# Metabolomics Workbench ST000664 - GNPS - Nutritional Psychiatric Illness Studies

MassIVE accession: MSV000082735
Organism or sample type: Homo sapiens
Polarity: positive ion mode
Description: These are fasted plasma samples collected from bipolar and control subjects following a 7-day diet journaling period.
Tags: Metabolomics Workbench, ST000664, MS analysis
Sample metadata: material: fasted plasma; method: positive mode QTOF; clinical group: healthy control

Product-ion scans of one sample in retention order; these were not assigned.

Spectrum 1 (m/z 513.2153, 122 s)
104.1063:4 105.1087:2 184.0729:18 185.0757:11 186.0783:16 187.0801:4 195.0318:2 232.9839:11 250.9866:3 319.1942:10 330.2956:2 393.1865:3 442.3748:2 457.1507:100 460.3823:3 477.3807:2 478.3911:5 494.3483:2 495.3528:12 496.4083:8 511.7097:2 513.2189:81

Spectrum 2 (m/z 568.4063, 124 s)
104.1076:3 184.0732:14 492.3426:7 510.3539:100 568.4069:10

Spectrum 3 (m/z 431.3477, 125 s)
59.0621:4 116.9697:30 134.9875:9 145.1056:1 152.9843:1 195.0375:68 237.0835:100 312.3047:7 403.3444:10 403.3813:10 413.3314:37 431.3514:43

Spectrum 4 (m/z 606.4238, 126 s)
177.1303:3 184.0736:21 217.0178:11 223.1505:3 253.0860:11 277.2217:7 279.1850:7 279.2440:8 291.2233:3 411.0395:4 417.3413:4 488.3760:7 548.2885:2 548.3110:25 548.3693:100 553.4294:16 571.4362:29 588.4589:7 589.4070:13 589.4380:37 597.8427:2 606.4278:18

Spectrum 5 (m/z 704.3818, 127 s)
104.1071:2 184.0741:8 492.3463:6 510.3545:100 704.3832:15

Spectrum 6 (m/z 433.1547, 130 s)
57.0727:2 83.0498:1 129.0093:1 141.0689:1 147.0197:2 147.1170:5 151.0133:1 159.0798:2 193.0419:1 205.0409:2 213.1631:2 215.1432:7 223.0502:16 241.0626:1 243.1744:2 244.9966:5 271.2052:10 279.1146:13 321.0284:21 335.1769:19 377.0909:39 433.1532:100

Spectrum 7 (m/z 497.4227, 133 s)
86.0970:4 89.0603:4 104.1085:17 105.1120:3 124.9996:8 184.0745:97 185.0750:20 283.1725:11 284.1759:17 314.2753:8 319.2590:6 377.1796:6 415.3969:4 425.3894:6 433.4059:8 437.4043:4 443.3857:33 461.3932:25 462.3772:4 479.3297:38 480.4126:5 497.4196:100

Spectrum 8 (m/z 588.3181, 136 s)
100.1129:15 195.0349:2 244.9977:1 263.2356:1 281.2452:3 299.2615:1 300.2638:1 317.2571:1 377.0881:5 425.3172:2 433.1522:30 489.2155:2 489.2289:1 528.3513:1 535.4130:2 535.4595:1 553.4189:2 571.2885:2 571.4210:3 571.4918:3 586.4155:1 588.3198:100

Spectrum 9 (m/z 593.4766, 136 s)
277.2149:3 279.2295:6 280.2320:2 295.2144:3 296.1932:2 389.3474:2 403.3574:7 461.3614:3 462.3653:4 473.2497:4 475.3732:2 511.1857:3 521.4253:2 533.3331:2 539.4447:3 540.4474:5 552.4307:4 557.4517:15 558.4571:30 575.4622:26 576.4691:17 593.4705:100

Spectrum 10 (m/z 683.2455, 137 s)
116.9675:6 134.9782:1 146.8727:1 152.9877:1 195.0354:76 232.9823:2 324.9042:4 342.9239:1 427.0096:31 445.0182:6 489.3485:3 598.2869:2 623.3320:2 623.3571:1 623.4334:1 625.3214:1 683.2429:100

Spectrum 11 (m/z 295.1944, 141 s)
56.9666:2 116.9669:10 117.9767:1 118.1515:1 134.9766:2 138.9904:1 152.9890:2 195.0352:16 195.0669:1 196.0342:2 199.0292:1 201.0523:1 221.1171:1 223.1290:1 225.1151:1 237.0831:13 267.1950:1 295.1951:100

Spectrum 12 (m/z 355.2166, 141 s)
98.9730:1 295.1290:1 295.1942:100 296.1989:4 313.2045:19 355.2159:12

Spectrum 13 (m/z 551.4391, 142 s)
59.0631:12 184.0759:2 195.0334:3 232.9764:1 263.2314:1 294.2547:2 295.1938:84 295.2307:2 313.2056:14 490.2219:1 491.2220:4 491.2536:3 493.3799:4 515.4586:1 516.3938:1 533.4492:3 551.4368:100

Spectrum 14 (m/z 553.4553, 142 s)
59.0629:29 295.1890:8 296.1968:13 297.1956:1 297.2058:2 455.1267:3 456.1450:5 493.2256:3 495.3616:1 500.3718:1 512.1979:3 518.3970:3 535.4422:4 536.4387:8 551.6736:2 553.4542:100

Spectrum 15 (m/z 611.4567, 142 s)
277.2137:8 278.2202:5 279.2335:25 280.2351:19 295.1941:100 297.2480:6 298.2444:4 313.2047:20 315.2477:5 316.2622:5 355.2135:7 355.2335:6 403.3622:4 404.3563:12 464.3658:4 522.4318:5 540.4495:7 551.4326:87 558.4585:43 576.4701:99 593.4738:4 594.4768:69

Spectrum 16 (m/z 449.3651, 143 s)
59.0614:13 109.0968:11 116.9651:19 139.0763:12 195.0376:69 201.1676:10 346.3130:13 357.2865:7 389.3386:13 403.3568:7 413.3429:100 431.3231:7 431.3531:93 431.3695:15

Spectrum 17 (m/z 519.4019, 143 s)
146.9842:1 228.1323:2 239.1624:9 246.1404:2 250.7747:1 267.0568:2 279.2378:3 295.1888:2 303.2208:5 313.2230:4 313.2730:2 314.2718:5 321.2430:2 389.3435:6 459.2061:16 460.2029:3 460.2486:6 460.2838:4 501.3964:8 502.2196:6 502.3963:3 519.4021:100

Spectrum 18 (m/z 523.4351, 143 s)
57.0726:3 59.0635:6 104.1099:6 125.0036:3 134.9800:3 184.0710:34 185.0797:11 217.0178:7 259.2101:6 343.2900:7 347.2933:9 393.2955:7 401.1560:5 407.3201:4 407.3890:8 487.4185:8 505.3632:3 505.4271:100 506.3615:21 506.4171:3 521.6864:17 523.4349:94

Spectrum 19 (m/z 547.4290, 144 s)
59.0623:4 86.0984:2 104.1074:7 105.1105:3 146.9825:6 232.9870:2 341.3036:4 342.3088:10 427.0146:4 487.0462:1 487.2817:21 488.2809:100 489.2153:16 505.3267:2 529.4219:6 530.3681:2 547.4303:21

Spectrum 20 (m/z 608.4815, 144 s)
155.1110:9 184.0730:22 279.2316:47 293.2139:13 295.2287:12 389.3308:8 401.3471:8 419.3585:11 489.2121:26 490.2244:15 537.4251:30 545.4530:16 548.2615:9 548.3328:12 550.3898:19 555.4267:19 555.4491:23 573.4514:100 590.3514:7 591.3394:8 591.4572:79 608.4865:67

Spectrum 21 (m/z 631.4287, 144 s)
59.0629:5 104.1120:1 184.0765:1 195.0361:2 253.0900:2 314.9904:2 335.2056:2 341.2964:2 351.1897:1 351.2114:1 353.1940:1 441.2976:1 469.3257:1 487.2769:12 511.1876:1 511.2083:2 546.3516:24 569.3241:1 571.2257:4 573.3952:1 614.4912:2 631.4326:100

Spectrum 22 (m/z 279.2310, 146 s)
57.0733:3 67.0565:3 77.0394:3 81.0719:3 95.0872:3 98.9760:64 121.0305:4 149.0237:100 154.0782:3 158.9971:57 159.0326:21 171.0360:4 173.0520:11 177.0063:8 177.0450:2 183.0344:3 201.0468:100 205.0842:6 219.0184:11 219.0530:14 261.2129:3 279.2320:24

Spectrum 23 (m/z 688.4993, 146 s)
125.0970:3 171.0999:4 184.0753:4 227.1287:19 245.1354:3 397.2217:33 415.2274:8 465.3666:3 483.3663:78 494.3501:3 503.3102:2 505.3707:2 523.1877:2 546.3458:3 628.3376:13 629.3262:3 629.3459:3 651.3295:2 653.4601:100 671.4698:19 671.5075:3 688.4946:85

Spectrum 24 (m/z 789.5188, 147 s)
104.1112:2 116.9676:5 134.9783:3 195.0355:100 401.1960:15 524.3506:2 524.3777:6 530.3781:6 543.3463:7 546.3464:14 547.3658:5 562.3389:2 595.2283:4 595.4221:29 626.2138:2 729.3016:2 729.3950:2 731.4700:3 753.3640:2 771.4952:4 772.3298:2 789.5202:90

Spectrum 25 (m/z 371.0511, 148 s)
59.0636:17 90.9185:1 114.9483:2 116.9673:32 134.9778:4 184.8484:4 184.8595:2 192.8980:4 195.0374:56 232.9874:4 268.2661:2 268.9486:8 310.9993:14 311.0133:3 328.9951:1 329.0166:15 353.0499:5 353.0690:1 371.0559:100

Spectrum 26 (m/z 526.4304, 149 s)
86.0978:5 104.1080:26 105.1112:10 124.9999:6 184.0733:100 185.0767:47 186.0779:32 327.2017:4 343.3089:4 449.2904:4 508.3630:69 524.6849:5

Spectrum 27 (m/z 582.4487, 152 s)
104.1079:3 184.0736:12 506.3580:8 524.3686:100

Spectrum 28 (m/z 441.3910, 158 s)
59.0630:1 321.2083:100 322.1964:3 322.2093:2 339.2201:16 381.2309:18 383.3170:1 399.2463:2 405.3688:8 423.3564:2 423.3764:2 424.2542:3 441.3942:2

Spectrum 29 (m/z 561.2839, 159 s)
59.0634:15 184.0755:4 195.0407:6 321.2074:1 339.2213:5 365.2870:5 478.0242:6 479.2082:4 503.2520:4 525.4679:5 543.3959:2 543.4656:13 561.2859:100

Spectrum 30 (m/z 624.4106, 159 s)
59.0632:20 184.0724:6 195.0350:2 259.0115:3 295.1062:1 504.2070:4 506.2944:14 520.2689:3 525.3724:5 561.3638:3 562.3094:18 562.3279:9 564.3422:2 571.4639:4 589.4262:3 589.4785:17 606.3782:3 607.4509:10 607.4725:3 607.4968:8 617.4540:4 624.4115:100
